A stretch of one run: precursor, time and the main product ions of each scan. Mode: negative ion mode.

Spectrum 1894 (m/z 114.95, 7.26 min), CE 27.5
- +++ (> 40 %): 114.92
- + (≤ 10 %): 70.98; 97.06

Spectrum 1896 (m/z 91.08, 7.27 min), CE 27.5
- +++ (> 40 %): 90.86
- + (≤ 10 %): 58.87; 70.85; 89.06

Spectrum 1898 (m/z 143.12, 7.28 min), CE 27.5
- +++ (> 40 %): 143.10
- + (≤ 10 %): 97.07; 98.89; 125.06

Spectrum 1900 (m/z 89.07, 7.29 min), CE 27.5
- +++ (> 40 %): 88.96
- + (≤ 10 %): 87.98

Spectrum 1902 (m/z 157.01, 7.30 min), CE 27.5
- +++ (> 40 %): 157.09
- + (≤ 10 %): 95.01; 111.05; 112.02; 112.98; 124.90; 138.08; 139.06

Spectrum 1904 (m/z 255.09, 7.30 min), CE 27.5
- +++ (> 40 %): 236.96
- ++ (10–40 %): 211.12; 235.97; 238.13; 245.88; 255.16
- + (≤ 10 %): 113.14; 167.08; 191.30; 195.44; 210.07; 232.92; 247.14

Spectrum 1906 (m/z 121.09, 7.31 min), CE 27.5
- +++ (> 40 %): 120.98
- + (≤ 10 %): 76.96

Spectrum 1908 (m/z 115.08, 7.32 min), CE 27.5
- +++ (> 40 %): 114.97
- + (≤ 10 %): 58.97; 70.90; 97.13

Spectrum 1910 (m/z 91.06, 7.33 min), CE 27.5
- +++ (> 40 %): 90.99
- + (≤ 10 %): 58.92; 70.96; 75.09; 88.91

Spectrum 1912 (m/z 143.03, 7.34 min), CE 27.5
- +++ (> 40 %): 143.14
- + (≤ 10 %): 96.72; 98.93; 99.90; 110.93; 113.12; 113.91; 125.12

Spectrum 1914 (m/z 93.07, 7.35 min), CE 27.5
- +++ (> 40 %): 92.95

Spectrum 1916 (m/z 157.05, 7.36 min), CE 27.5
- +++ (> 40 %): 157.03
- + (≤ 10 %): 58.94; 85.04; 99.17; 113.05; 127.01; 138.08; 139.03

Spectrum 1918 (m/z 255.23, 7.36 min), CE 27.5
- +++ (> 40 %): 236.91
- ++ (10–40 %): 236.26; 246.28; 255.13
- + (≤ 10 %): 141.02; 169.95; 192.23; 211.24; 220.87; 238.15; 245.38

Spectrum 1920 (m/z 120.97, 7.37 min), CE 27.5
- +++ (> 40 %): 120.91
- + (≤ 10 %): 76.96; 92.90

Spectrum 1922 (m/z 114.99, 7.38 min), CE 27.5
- +++ (> 40 %): 114.94
- + (≤ 10 %): 70.95; 96.87

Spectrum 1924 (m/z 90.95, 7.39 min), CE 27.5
- +++ (> 40 %): 90.97
- + (≤ 10 %): 58.84; 71.00; 88.98

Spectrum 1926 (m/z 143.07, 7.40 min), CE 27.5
- +++ (> 40 %): 143.07
- + (≤ 10 %): 84.94; 98.09; 99.01; 100.03; 113.04; 114.01; 125.13

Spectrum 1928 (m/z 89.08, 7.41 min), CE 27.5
- +++ (> 40 %): 89.01
- + (≤ 10 %): 70.98

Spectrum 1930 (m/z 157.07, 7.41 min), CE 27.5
- +++ (> 40 %): 157.17
- ++ (10–40 %): 113.07
- + (≤ 10 %): 98.98; 112.09; 129.10; 138.24; 139.12

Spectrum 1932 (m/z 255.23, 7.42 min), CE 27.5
- +++ (> 40 %): 236.91
- ++ (10–40 %): 210.92; 236.11; 238.11; 246.12; 247.06; 255.03
- + (≤ 10 %): 214.74; 218.01; 232.86; 244.71

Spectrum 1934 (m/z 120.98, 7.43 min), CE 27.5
- +++ (> 40 %): 120.94
- + (≤ 10 %): 76.97

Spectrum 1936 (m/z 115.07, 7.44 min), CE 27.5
- +++ (> 40 %): 115.05
- + (≤ 10 %): 70.93; 97.00

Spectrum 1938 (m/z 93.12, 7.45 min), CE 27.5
- +++ (> 40 %): 92.92

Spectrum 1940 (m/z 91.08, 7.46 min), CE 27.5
- +++ (> 40 %): 91.02
- + (≤ 10 %): 58.86; 71.03; 89.02

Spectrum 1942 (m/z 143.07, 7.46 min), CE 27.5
- +++ (> 40 %): 142.96
- + (≤ 10 %): 59.21; 87.04; 96.83; 97.88; 99.06; 114.06; 115.11; 124.54; 125.21

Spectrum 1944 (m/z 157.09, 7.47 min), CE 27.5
- +++ (> 40 %): 157.00
- + (≤ 10 %): 112.93; 138.14; 138.98

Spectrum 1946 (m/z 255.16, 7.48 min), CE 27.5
- +++ (> 40 %): 236.94
- ++ (10–40 %): 210.98; 233.09; 235.78; 246.28; 255.13
- + (≤ 10 %): 149.05; 219.29; 227.82; 245.32

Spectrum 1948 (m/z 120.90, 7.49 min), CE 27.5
- +++ (> 40 %): 120.89
- + (≤ 10 %): 77.03

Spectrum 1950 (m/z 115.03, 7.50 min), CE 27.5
- +++ (> 40 %): 114.95
- + (≤ 10 %): 96.88

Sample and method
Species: Rattus norvegicus
Instrument: Thermo Q Exactive Orbitrap
Method: negative mode, reversed phase C18-PFP
Material: brain tissue
Sample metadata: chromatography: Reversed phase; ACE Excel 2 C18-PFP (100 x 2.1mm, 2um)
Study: Cocaine administration and withdrawal
Repository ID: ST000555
